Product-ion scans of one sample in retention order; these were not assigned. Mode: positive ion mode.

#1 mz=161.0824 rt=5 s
[79.0303, 111] [85.0295, 43] [88.0404, 46] [92.0506, 51] [93.0461, 527] [95.0618, 155] [96.0457, 193] [97.0295, 38] [98.0614, 45] [100.0407, 124] [105.0338, 737] [105.0708, 56] [111.0566, 49] [113.0246, 123] [113.9652, 129] [115.0876, 38] [116.0351, 42] [116.0722, 798] [116.9736, 55] [117.9813, 126] [118.0514, 37] [119.0618, 188] [119.0868, 64] [120.0572, 815] [121.0651, 190] [122.9700, 65] [131.0492, 273] [131.9759, 127] [133.0661, 56] [133.9761, 57] [134.0730, 192] [135.0815, 55] [139.9837, 175] [144.0674, 147] [144.1035, 48] [161.0841, 999]

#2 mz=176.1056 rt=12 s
[82.0531, 579] [83.0569, 25] [83.0612, 50] [86.0251, 96] [87.0452, 23] [88.0229, 132] [93.0462, 80] [93.0713, 32] [94.0478, 31] [94.0540, 196] [95.0608, 275] [96.0694, 38] [105.0706, 21] [107.0503, 29] [107.0867, 30] [108.0683, 184] [120.0496, 19] [120.0572, 104] [134.0729, 372] [135.0792, 855] [136.0840, 80] [149.0249, 22] [149.0612, 38] [149.0967, 40] [150.0561, 26] [153.0916, 29] [161.0844, 123] [176.1055, 999]

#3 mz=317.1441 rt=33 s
[86.0978, 25] [89.0603, 30] [99.0444, 21] [133.0877, 30] [157.0515, 32] [187.0574, 30] [214.1046, 97] [240.1227, 74] [257.1105, 999] [258.1174, 129] [317.1444, 233]

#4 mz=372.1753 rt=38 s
[259.1149, 999] [260.1184, 140] [372.1731, 214]

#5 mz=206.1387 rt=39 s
[76.0763, 999] [81.0704, 82] [85.0297, 34] [85.0653, 75] [91.0547, 974] [92.0590, 48] [95.0495, 109] [97.0662, 43] [102.0553, 277] [103.0769, 74] [105.0715, 37] [107.0870, 35] [111.0457, 37] [111.0817, 37] [113.0611, 46] [114.0928, 53] [116.0707, 83] [123.0814, 29] [125.0598, 182] [129.0564, 38] [136.1135, 58] [137.0233, 73] [137.0613, 37] [137.0977, 37] [146.0601, 112] [147.0824, 45] [149.0962, 65] [153.0567, 53] [153.0933, 48] [170.1174, 203] [171.0650, 281] [184.9719, 108] [188.1279, 456] [189.0784, 35] [189.1332, 78] [206.1412, 796]

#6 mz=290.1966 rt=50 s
[81.0710, 144] [83.0502, 82] [85.0659, 120] [86.0976, 99] [89.0608, 98] [90.9778, 67] [91.0551, 128] [93.0614, 59] [95.0499, 201] [99.0451, 144] [109.0661, 109] [123.0452, 168] [127.0755, 491] [131.0830, 158] [136.0779, 96] [139.0405, 382] [140.0701, 373] [145.0874, 80] [149.0977, 101] [152.0837, 445] [153.0922, 132] [159.0780, 105] [165.0555, 93] [167.1078, 245] [171.1039, 454] [176.1182, 213] [198.0874, 999] [199.0911, 120] [216.0346, 98] [267.8846, 98] [267.9937, 85] [273.0971, 160] [290.1987, 233]

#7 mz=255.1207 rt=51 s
[81.0710, 28] [83.0506, 24] [84.9611, 20] [87.0452, 60] [89.0606, 23] [95.0504, 53] [95.0867, 26] [96.0457, 32] [97.0660, 32] [98.0613, 25] [99.0453, 64] [109.0660, 25] [111.0815, 23] [121.0657, 21] [123.0813, 30] [125.0609, 26] [125.0969, 21] [133.0867, 22] [137.0605, 61] [139.0760, 20] [140.0681, 530] [153.0929, 19] [165.0917, 19] [167.0718, 30] [169.0874, 24] [179.1076, 22] [187.0081, 83] [193.1000, 95] [195.1012, 22] [213.9246, 29] [215.0605, 79] [237.0751, 23] [237.1142, 61] [239.1049, 66] [239.1285, 27] [255.1242, 999]

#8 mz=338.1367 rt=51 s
[150.0661, 45] [159.0070, 20] [204.1228, 137] [206.0656, 30] [206.0922, 999] [207.0956, 127] [259.1204, 23] [321.0581, 120]

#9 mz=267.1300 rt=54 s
[81.0710, 20] [83.0504, 14] [89.0611, 21] [91.0554, 16] [95.0865, 35] [97.0659, 17] [99.0451, 33] [101.0606, 14] [105.0347, 15] [107.0867, 14] [109.0658, 23] [118.0878, 66] [123.0452, 18] [123.0816, 22] [125.0612, 16] [136.0630, 18] [143.1074, 16] [149.0973, 15] [152.1078, 19] [153.1037, 14] [183.0156, 59] [197.0306, 15] [203.0241, 31] [206.1567, 61] [207.1013, 20] [209.0806, 15] [209.1198, 39] [216.8926, 18] [217.0757, 14] [221.0348, 15] [225.0256, 13] [227.0048, 16] [244.8896, 46] [251.0930, 68] [251.1286, 36] [267.1321, 999]

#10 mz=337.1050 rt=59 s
[81.8991, 142] [95.0504, 155] [100.1134, 999] [125.0977, 759] [143.1071, 192] [177.0520, 304] [188.0932, 596] [206.0951, 811] [215.0393, 866] [216.0461, 198] [222.1614, 169] [267.0738, 659] [319.1034, 234] [321.1115, 326]

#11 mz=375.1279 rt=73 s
[90.0036, 16] [123.1223, 20] [140.0698, 40] [231.0860, 27] [245.0800, 17] [251.0720, 19] [279.0692, 18] [299.0951, 98] [311.0949, 21] [312.0986, 19] [313.1262, 122] [317.1201, 160] [329.1027, 160] [330.1093, 29] [363.2205, 18] [375.1260, 999]

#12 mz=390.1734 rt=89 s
[149.0232, 909] [150.0268, 26] [167.0336, 97] [390.1728, 999]

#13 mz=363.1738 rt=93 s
[303.1409, 999] [304.1443, 165]

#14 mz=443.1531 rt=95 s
[89.0611, 38] [105.8682, 17] [113.0222, 25] [123.0449, 19] [135.0816, 18] [138.0986, 21] [140.0682, 158] [180.0395, 17] [181.0515, 34] [184.0762, 77] [185.0450, 26] [187.1131, 23] [203.1091, 33] [206.0577, 98] [212.0404, 38] [217.1241, 22] [223.0962, 23] [243.0575, 75] [247.1345, 30] [252.7181, 18] [261.0670, 67] [265.1440, 136] [347.1709, 26] [382.2138, 117] [398.2437, 19] [425.1543, 32] [438.0314, 19] [443.1514, 999]

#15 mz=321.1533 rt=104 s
[86.0605, 35] [87.0445, 45] [89.0610, 21] [139.0388, 29] [280.1751, 99] [303.1082, 43] [303.1410, 999] [304.1444, 158] [305.1436, 31] [321.1529, 580]

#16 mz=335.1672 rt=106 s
[303.1410, 999] [304.1443, 164] [305.1461, 21] [335.1671, 516]

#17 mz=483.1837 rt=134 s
[87.0445, 999] [137.0594, 907] [275.0781, 559] [351.1474, 502]

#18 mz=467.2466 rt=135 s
[89.0608, 18] [123.0455, 37] [137.0611, 21] [151.0409, 64] [181.0518, 23] [303.0854, 101] [435.1364, 22] [435.2195, 642] [436.2229, 152] [437.2314, 21] [467.2466, 999]

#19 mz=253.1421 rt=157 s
[81.0704, 72] [83.0497, 57] [85.0652, 52] [93.0703, 73] [95.0495, 120] [95.0859, 82] [97.0652, 60] [99.0445, 72] [107.0858, 113] [109.0651, 159] [109.1013, 57] [111.0807, 75] [113.0601, 48] [119.0858, 67] [121.0649, 87] [123.0441, 70] [123.0806, 89] [125.0598, 68] [127.0754, 99] [131.0872, 62] [133.1028, 59] [135.0804, 151] [147.1186, 69] [149.0959, 77] [159.0804, 57] [167.1090, 49] [175.1116, 158] [177.0908, 78] [189.1300, 78] [207.1026, 123] [209.1171, 98] [211.0784, 71] [217.1221, 145] [235.0764, 50] [235.1321, 144] [253.1409, 999]

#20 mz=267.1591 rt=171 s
[85.0653, 113] [93.0703, 110] [95.0495, 116] [95.0859, 114] [97.0652, 136] [99.0444, 342] [101.0600, 113] [107.0494, 118] [107.0858, 136] [109.0650, 146] [111.0807, 134] [119.0856, 107] [121.1012, 154] [123.0805, 245] [125.0598, 254] [125.0961, 180] [127.0754, 119] [141.0908, 124] [145.1011, 135] [149.0960, 185] [163.1116, 155] [167.1065, 200] [173.0959, 129] [181.1220, 117] [189.1272, 243] [191.1064, 295] [207.1376, 202] [209.1170, 999] [210.1204, 139] [227.0587, 147] [231.1377, 300] [245.0694, 325] [249.1482, 580] [250.1521, 121] [263.0799, 188] [267.1573, 570]

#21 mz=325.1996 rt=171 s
[81.0704, 20] [85.0653, 36] [93.0704, 30] [95.0495, 33] [95.0859, 28] [97.0652, 30] [99.0444, 69] [107.0859, 43] [109.0650, 39] [111.0807, 24] [115.0755, 57] [117.0912, 30] [119.0856, 23] [121.0650, 21] [121.1013, 25] [123.0806, 43] [125.0961, 45] [127.0754, 23] [133.1012, 21] [135.0805, 27] [137.0597, 26] [137.0959, 25] [143.1066, 21] [145.1010, 23] [149.0979, 25] [153.0909, 24] [163.0752, 23] [163.1116, 28] [165.0909, 25] [167.1066, 23] [181.0493, 31] [183.1011, 22] [209.1534, 22] [261.0415, 33] [291.1996, 23] [325.1978, 999]

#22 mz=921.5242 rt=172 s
[181.0509, 5] [921.5230, 999]

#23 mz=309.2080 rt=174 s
[81.0704, 348] [85.0653, 502] [93.0703, 532] [95.0495, 352] [95.0859, 493] [97.0651, 331] [99.0444, 866] [99.0808, 378] [107.0858, 701] [109.0650, 625] [109.1014, 457] [111.0807, 347] [117.0912, 715] [119.0855, 431] [121.1012, 701] [123.0805, 830] [125.0597, 503] [125.0962, 857] [126.0526, 855] [127.0753, 364] [127.1117, 362] [133.1011, 459] [135.0803, 411] [145.1029, 351] [149.0962, 435] [153.0908, 351] [163.1115, 485] [165.0908, 400] [173.1324, 338] [184.1696, 612] [206.1512, 748] [209.1169, 538] [209.1568, 346] [211.0752, 999] [251.2088, 779] [291.2001, 458]

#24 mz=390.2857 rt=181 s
[85.0662, 20] [93.0704, 21] [95.0496, 23] [99.0444, 46] [107.0859, 42] [109.0650, 38] [121.1014, 20] [123.0806, 28] [125.0961, 53] [127.0756, 29] [143.1083, 33] [149.0233, 999] [150.0266, 48] [153.0929, 22] [163.1137, 23] [167.0338, 119] [209.1566, 27] [227.1673, 22] [273.1892, 20] [291.1945, 53] [309.2057, 73] [327.2160, 35]

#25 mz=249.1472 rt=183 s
[81.0713, 68] [85.0654, 101] [93.0713, 87] [95.0496, 96] [95.0860, 105] [99.0444, 113] [105.0702, 89] [107.0859, 117] [109.0663, 113] [119.0858, 83] [121.0664, 95] [121.1014, 94] [123.0807, 115] [131.0856, 142] [133.1012, 102] [135.0804, 76] [143.0859, 57] [145.1011, 127] [147.0806, 74] [147.1167, 72] [149.0963, 91] [157.1032, 56] [159.0803, 109] [161.0985, 67] [163.1138, 84] [171.1165, 86] [173.0985, 99] [175.1115, 66] [187.0751, 102] [189.0908, 80] [189.1302, 63] [191.1065, 149] [205.1230, 64] [231.1383, 110] [233.1532, 98] [249.1501, 999]

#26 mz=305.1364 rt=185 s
[81.0705, 36] [83.0497, 34] [85.0662, 23] [91.0548, 36] [93.0705, 28] [95.0496, 40] [95.0859, 39] [97.0652, 34] [99.0444, 51] [101.0610, 23] [105.0703, 32] [107.0871, 36] [109.0651, 53] [109.1028, 26] [111.0818, 21] [119.0871, 38] [121.0663, 21] [121.1027, 27] [123.0808, 46] [125.0965, 29] [133.1029, 29] [135.0804, 49] [137.0614, 23] [137.0978, 26] [144.0444, 35] [149.0982, 25] [151.0751, 26] [161.0960, 32] [163.1138, 24] [165.0930, 30] [181.0522, 22] [207.1415, 22] [259.1693, 29] [287.1689, 30] [289.1841, 27] [305.1408, 999]

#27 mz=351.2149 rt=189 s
[81.0705, 18] [85.0653, 17] [91.0548, 19] [93.0704, 25] [95.0496, 25] [95.0859, 26] [97.0652, 19] [99.0443, 54] [101.0601, 18] [105.0701, 18] [107.0859, 26] [109.0651, 43] [111.0808, 19] [119.0856, 25] [121.0649, 17] [121.1013, 25] [123.0430, 18] [123.0806, 30] [125.0962, 34] [127.0754, 24] [133.1011, 23] [135.0801, 25] [139.0768, 22] [149.0961, 27] [153.0912, 24] [161.0957, 19] [163.1116, 20] [165.0907, 26] [167.1066, 25] [183.1015, 21] [235.0939, 26] [251.1248, 34] [293.1718, 53] [333.2097, 42] [335.1829, 26] [351.2198, 999]

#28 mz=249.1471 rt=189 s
[81.0704, 103] [85.0653, 153] [93.0705, 97] [95.0495, 91] [95.0861, 90] [99.0444, 149] [105.0339, 114] [105.0700, 116] [107.0858, 137] [109.0650, 156] [109.1014, 70] [111.0807, 70] [113.0600, 67] [119.0859, 78] [121.0651, 99] [121.1014, 90] [123.0807, 145] [125.0966, 84] [131.0855, 116] [133.1013, 106] [135.0805, 103] [145.1011, 144] [147.1165, 82] [149.0961, 92] [159.0806, 121] [163.1118, 80] [173.0961, 82] [173.1328, 67] [175.1116, 112] [187.0754, 91] [189.0910, 103] [189.1276, 125] [191.1062, 142] [231.1379, 91] [233.1533, 100] [249.1501, 999]

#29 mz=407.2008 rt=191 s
[81.0704, 51] [83.0499, 41] [85.0653, 44] [89.0604, 35] [93.0713, 39] [95.0496, 48] [95.0860, 51] [97.0652, 33] [99.0444, 69] [105.0700, 37] [107.0858, 59] [109.0651, 76] [111.0808, 36] [119.0858, 34] [121.0647, 34] [121.1026, 30] [123.0439, 33] [123.0807, 56] [125.0962, 80] [127.0755, 39] [135.0802, 51] [137.0964, 31] [149.0978, 45] [153.0931, 31] [155.1087, 31] [161.0978, 29] [165.0910, 46] [181.0492, 62] [201.1300, 30] [208.0726, 51] [251.1246, 75] [335.1831, 33] [349.1678, 31] [389.1915, 74] [391.2118, 42] [407.2015, 999]

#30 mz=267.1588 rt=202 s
[81.0704, 308] [85.0654, 359] [93.0703, 415] [95.0495, 226] [95.0859, 325] [97.0652, 257] [99.0445, 573] [99.0806, 215] [101.0611, 250] [105.0703, 217] [107.0858, 421] [109.0652, 427] [111.0820, 259] [119.0856, 317] [121.0650, 224] [121.1013, 405] [123.0806, 478] [125.0614, 274] [125.0963, 227] [133.1012, 258] [135.0804, 381] [145.1029, 298] [147.1169, 225] [149.0981, 393] [161.0983, 248] [163.1115, 301] [167.1088, 317] [189.1299, 240] [191.1093, 367] [205.1221, 336] [207.1408, 217] [209.1171, 466] [231.1376, 392] [233.1533, 216] [249.1481, 540] [267.1572, 999]

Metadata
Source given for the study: drinking fountain
Acquired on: Q Exactive
Preparation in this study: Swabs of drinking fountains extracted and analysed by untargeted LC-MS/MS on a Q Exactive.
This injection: setting: public drinking fountain; material: drinking fountain swab
Study: Wide MS Course Human Habitat Group 5
Tags: Metabolomics, Meta-metabolimcs
